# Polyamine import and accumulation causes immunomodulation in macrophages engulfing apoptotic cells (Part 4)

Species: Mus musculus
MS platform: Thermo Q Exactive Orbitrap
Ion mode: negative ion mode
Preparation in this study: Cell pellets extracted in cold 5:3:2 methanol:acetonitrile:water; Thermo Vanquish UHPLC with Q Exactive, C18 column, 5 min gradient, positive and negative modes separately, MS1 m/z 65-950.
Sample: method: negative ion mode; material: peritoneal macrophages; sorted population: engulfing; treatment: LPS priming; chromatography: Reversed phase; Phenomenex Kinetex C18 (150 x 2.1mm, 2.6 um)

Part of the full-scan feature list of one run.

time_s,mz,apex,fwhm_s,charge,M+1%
108,149.034,1.4e4,4,-,-
108,119.043,1.3e4,2,-,-
108,253.056,1.2e4,5,-,-
109,142.050,1.7e5,26,1,8
109,96.008,1.4e5,65,-,-
109,277.051,1.3e5,5,-,-
109,138.066,1.3e5,19,-,-
109,158.081,1.3e5,30,-,-
109,443.141,1.2e5,5,1,31
109,110.023,1.2e5,23,-,-
109,102.018,9.8e4,64,-,-
109,144.065,9.4e4,34,-,-
109,139.050,7.7e4,13,-,-
109,143.045,6.2e4,22,-,-
109,141.029,5.0e4,54,-,-
109,178.061,4.9e4,11,-,-
109,152.967,4.7e4,6,-,-
109,172.993,4.7e4,6,-,-
109,135.055,4.4e4,18,-,-
109,126.029,4.3e4,17,-,-
109,187.009,4.3e4,6,-,-
109,76.968,3.6e4,6,-,-
109,126.018,3.3e4,21,-,-
109,154.061,3.1e4,60,-,-
109,276.053,3.0e4,6,-,-
109,112.989,3.0e4,5,-,-
109,94.028,2.9e4,17,-,-
109,117.044,2.8e4,11,-,-
109,235.973,2.8e4,7,-,-
109,255.232,2.6e4,16,-,-
109,96.019,2.4e4,25,-,-
109,139.014,2.4e4,11,-,-
109,152.001,2.4e4,15,-,-
109,162.055,2.3e4,42,-,-
109,191.056,2.3e4,18,-,-
109,180.077,2.2e4,14,-,-
109,237.062,1.8e4,5,-,-
109,162.077,1.8e4,9,-,-
109,214.073,1.7e4,7,-,-
109,204.088,1.6e4,4,-,-
109,355.195,1.6e4,2,-,-
109,147.030,1.6e4,10,-,-
109,71.271,1.5e4,4,-,-
109,102.029,1.5e4,8,-,-
109,103.017,1.4e4,11,-,-
109,112.039,9.4e4,24,-,-
109,137.034,8.9e4,20,-,-
109,146.023,7.8e4,5,-,-
109,295.137,6.9e4,2,-,-
109,103.039,5.8e4,43,-,-
109,242.943,5.1e4,6,-,-
109,166.061,4.4e4,12,-,-
109,158.977,4.1e4,6,-,-
109,81.044,4.0e4,11,-,-
109,155.045,3.8e4,14,-,-
109,193.072,2.8e4,11,-,-
109,270.974,2.8e4,6,-,-
109,297.065,2.3e4,5,-,-
109,192.077,2.2e4,10,-,-
109,88.039,2.1e4,27,-,-
109,122.071,2.1e4,13,-,-
109,236.971,1.9e4,3,-,-
109,141.054,1.8e4,6,-,-
109,201.077,1.7e4,7,-,-
109,168.077,1.7e4,7,-,-
109,152.045,5.9e4,13,-,-
109,127.013,4.5e4,23,-,-
109,135.019,3.3e4,16,-,-
109,171.001,2.9e4,12,-,-
109,174.066,2.0e4,8,-,-
109,327.093,1.7e4,3,-,-
109,216.088,1.7e4,9,-,-
109,177.967,1.6e4,4,-,-
109,187.992,1.4e4,2,-,-
109,176.046,1.3e4,6,-,-
109,194.056,1.3e4,4,-,-
110,283.137,9.4e4,2,-,-
110,101.034,9.1e4,60,-,-
110,135.044,8.4e4,5,-,-
110,130.050,7.9e4,25,-,-
110,201.025,3.5e4,6,-,-
110,125.054,3.5e4,11,-,-
110,164.926,3.2e4,6,-,-
110,251.112,2.2e4,8,-,-
110,191.093,2.1e4,8,-,-
110,206.944,2.0e4,6,-,-
110,162.102,2.0e4,9,-,-
110,445.138,1.8e4,4,-,-
110,188.093,1.5e4,5,-,-
110,185.154,1.3e4,3,-,-
110,128.034,1.7e5,80,-,-
110,151.039,1.4e5,2,-,-
110,309.170,8.5e4,2,-,-
110,112.050,2.8e4,7,-,-
110,178.993,2.3e4,9,-,-
110,147.945,1.7e4,8,-,-
110,218.006,1.7e4,4,-,-
110,85.039,1.5e4,6,-,-
110,252.103,9.6e4,6,-,-
110,257.176,2.9e4,3,-,-
110,268.191,2.7e4,2,-,-
110,290.197,2.5e4,2,-,-
110,253.144,2.2e4,2,-,-
110,168.040,1.8e4,14,-,-
110,205.107,1.4e4,3,-,-
111,165.040,7.4e4,2,-,-
111,256.191,4.9e4,2,-,-
111,141.091,3.6e4,5,-,-
111,225.061,3.0e4,2,-,-
111,207.942,1.9e4,6,-,-
111,309.153,1.1e5,2,1,18
111,365.140,1.0e5,2,-,-
111,359.065,6.2e4,8,-,-
111,116.933,5.7e4,2,-,-
111,234.975,4.8e4,5,-,-
111,151.050,3.4e4,18,-,-
111,220.959,3.3e4,6,-,-
111,253.093,3.0e4,9,-,-
111,313.114,2.7e4,9,-,-
111,120.995,2.2e4,10,-,-
111,84.021,2.2e4,41,-,-
111,203.990,2.1e4,3,-,-
111,221.957,1.9e4,6,-,-
111,132.922,1.7e4,4,-,-
111,238.087,1.6e4,4,-,-
112,159.084,4.1e4,12,-,-
112,112.003,3.4e4,21,-,-
112,228.994,3.3e4,3,-,-
112,333.135,3.1e4,2,-,-
112,277.184,2.4e4,3,-,-
112,212.093,1.4e4,2,-,-
112,215.165,5.6e4,3,-,-
112,295.085,1.8e4,10,-,-
112,199.133,1.7e5,2,1,13
112,275.168,5.5e4,2,-,-
112,321.174,1.8e4,2,-,-
113,114.933,1.4e5,66,-,-
113,355.139,1.3e5,2,-,-
113,283.103,1.2e5,9,-,-
113,222.120,1.2e5,11,-,-
113,323.168,1.2e5,2,1,21
113,279.163,1.2e5,2,-,-
113,123.007,1.1e5,3,-,-
113,92.973,8.2e4,16,-,-
113,93.033,7.6e4,3,-,-
113,111.007,7.2e4,2,-,-
113,369.155,7.1e4,1,-,-
113,187.060,6.5e4,3,-,-
113,139.002,6.3e4,2,-,-
113,201.040,5.6e4,3,-,-
113,113.023,5.6e4,17,-,-
113,99.007,4.7e4,15,-,-
113,84.950,4.1e4,3,-,-
113,393.158,4.0e4,3,-,-
113,94.970,4.0e4,13,-,-
113,137.023,3.7e4,15,-,-
113,447.143,3.6e4,2,-,-
113,369.127,2.9e4,2,-,-
113,97.003,2.4e4,11,-,-
113,81.033,2.3e4,2,-,-
113,273.075,2.3e4,2,-,-
113,194.097,2.2e4,8,-,-
113,150.055,2.1e4,2,-,-
113,123.044,2.1e4,2,-,-
113,88.011,2.0e4,10,-,-
113,97.028,2.0e4,3,-,-
113,155.070,2.0e4,4,-,-
113,211.133,1.9e4,2,-,-
113,155.106,1.9e4,9,-,-
113,148.039,1.8e4,2,-,-
113,407.174,1.8e4,2,-,-
113,139.039,1.7e4,2,-,-
113,134.023,1.6e4,8,-,-
113,149.060,1.5e4,3,-,-
113,135.970,1.4e4,2,-,-
113,138.018,1.1e5,3,-,-
113,621.304,9.6e4,2,1,31
113,118.925,8.8e4,36,-,-
113,294.179,8.3e4,2,-,-
113,125.899,6.9e4,3,-,-
113,208.104,5.5e4,11,-,-
113,132.866,4.3e4,4,-,-
113,236.105,3.8e4,2,-,-
113,160.934,3.7e4,10,-,-
113,213.149,3.5e4,4,-,-
113,77.792,3.4e4,2,-,-
113,127.896,3.2e4,4,-,-
113,134.864,2.8e4,3,-,-
113,79.955,2.6e4,5,-,-
113,419.151,2.5e4,12,-,-
113,277.144,2.4e4,3,-,-
113,566.346,1.5e4,7,-,-
113,173.117,1.4e4,9,-,-
113,76.002,1.3e4,3,-,-
113,187.097,1.2e4,9,-,-
114,597.304,8.2e4,3,1,23
114,482.253,3.2e4,6,-,-
114,197.026,1.9e4,3,-,-
114,353.199,9.6e4,2,-,-
114,183.010,1.6e5,5,-,-
